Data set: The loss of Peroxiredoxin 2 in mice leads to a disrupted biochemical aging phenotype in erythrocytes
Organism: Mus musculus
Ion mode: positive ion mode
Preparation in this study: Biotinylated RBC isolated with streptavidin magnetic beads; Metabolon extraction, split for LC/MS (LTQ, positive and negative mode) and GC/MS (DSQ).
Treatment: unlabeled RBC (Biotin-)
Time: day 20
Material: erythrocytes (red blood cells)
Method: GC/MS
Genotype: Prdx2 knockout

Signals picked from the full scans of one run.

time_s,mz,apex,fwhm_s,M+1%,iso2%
295,71.6,2.8e5,3,-,-
295,81.2,1.0e5,2,-,-
295,174.0,7.2e4,1,-,-
295,189.3,6.6e4,3,-,-
295,60.1,6.6e4,2,-,-
296,100.1,1.8e5,2,-,-
296,115.1,7.6e4,3,-,-
296,89.0,6.5e4,1,-,-
297,193.1,6.7e4,6,-,-
297,281.8,6.4e4,1,-,-
298,120.1,1.0e5,3,-,-
298,209.1,1.1e5,4,-,-
300,100.0,6.9e4,2,-,-
300,66.0,8.6e4,2,-,-
300,71.4,8.1e4,2,-,-
301,144.2,1.6e5,1,-,-
301,86.0,9.4e4,1,-,-
301,70.1,6.6e4,2,-,-
301,59.2,1.6e5,1,-,-
301,206.2,1.2e5,2,-,-
301,117.1,9.6e4,2,-,-
301,203.2,8.2e4,2,-,-
301,145.7,8.8e4,2,-,-
302,190.6,8.4e4,2,-,-
302,267.1,2.9e5,2,-,-
302,355.2,2.0e5,1,38,26
302,268.1,9.9e4,1,-,-
302,71.4,7.6e4,2,-,-
302,264.9,6.4e4,2,-,-
303,57.2,6.4e4,3,-,-
304,66.0,6.6e4,1,-,-
304,189.9,6.7e4,1,-,-
304,76.3,9.3e4,1,-,-
305,100.1,9.6e4,1,-,-
305,159.1,6.7e4,1,-,-
305,116.1,2.0e5,1,-,-
305,186.4,1.1e5,1,-,-
305,96.2,8.5e4,2,-,-
305,84.1,6.5e4,2,-,-
306,86.2,2.7e5,1,-,-
306,216.0,1.2e5,2,-,-
306,69.0,2.7e5,1,-,-
306,231.2,2.4e5,1,-,-
306,148.1,2.3e5,2,-,-
306,132.9,1.5e5,4,-,-
306,87.1,7.9e4,1,-,-
306,114.2,7.7e4,1,-,-
306,216.2,2.5e5,2,14,5
306,59.1,1.6e5,3,-,-
306,146.0,1.3e5,2,-,-
306,232.0,1.2e5,2,-,-
306,145.2,8.9e4,2,-,-
306,66.0,8.3e4,1,-,-
306,131.0,8.2e4,5,-,-
306,132.1,7.9e4,1,-,-
306,70.1,6.5e4,2,-,-
307,146.5,2.3e5,2,-,-
307,355.1,1.1e5,2,30,-
307,267.1,1.1e5,2,-,-
308,192.1,2.6e5,2,-,-
308,149.1,1.0e5,4,-,-
308,190.7,2.3e5,2,-,-
308,204.2,9.1e4,2,-,-
308,177.3,6.6e4,1,-,-
308,206.4,1.2e5,1,-,-
308,209.1,8.7e4,4,-,-
309,68.6,8.0e4,2,-,-
310,281.0,9.7e4,2,-,-
311,193.1,8.1e4,2,-,-
311,120.2,7.2e4,1,-,-
312,115.1,7.2e4,1,-,-
312,68.3,6.8e4,1,-,-
313,119.9,8.4e4,5,-,-
313,242.1,1.5e5,1,21,-
313,100.1,1.1e5,2,-,-
313,58.1,8.6e4,2,-,-
314,87.9,7.3e4,1,-,-
315,145.9,1.1e5,1,-,-
315,146.6,2.2e5,1,-,-
315,191.2,1.4e5,2,-,-
315,116.9,1.3e5,1,13,-
315,149.1,1.2e5,2,-,-
315,190.6,6.8e4,2,-,-
315,206.5,1.9e5,1,-,-
315,117.2,1.6e5,1,-,-
316,66.1,8.7e4,2,-,-
316,71.3,7.4e4,5,-,-
317,179.1,6.8e4,2,-,-
318,70.1,9.3e4,4,-,-
319,281.1,3.2e5,1,-,-
319,282.2,1.3e5,2,-,-
319,187.8,1.2e5,1,-,-
319,283.1,1.0e5,1,18,-
319,131.1,8.7e4,2,-,-
319,369.0,6.5e4,2,-,-
319,74.1,2.3e5,2,-,-
319,216.3,1.7e5,1,26,-
319,84.0,1.2e5,2,-,-
319,145.3,9.8e4,1,-,-
319,196.3,8.4e4,1,-,-
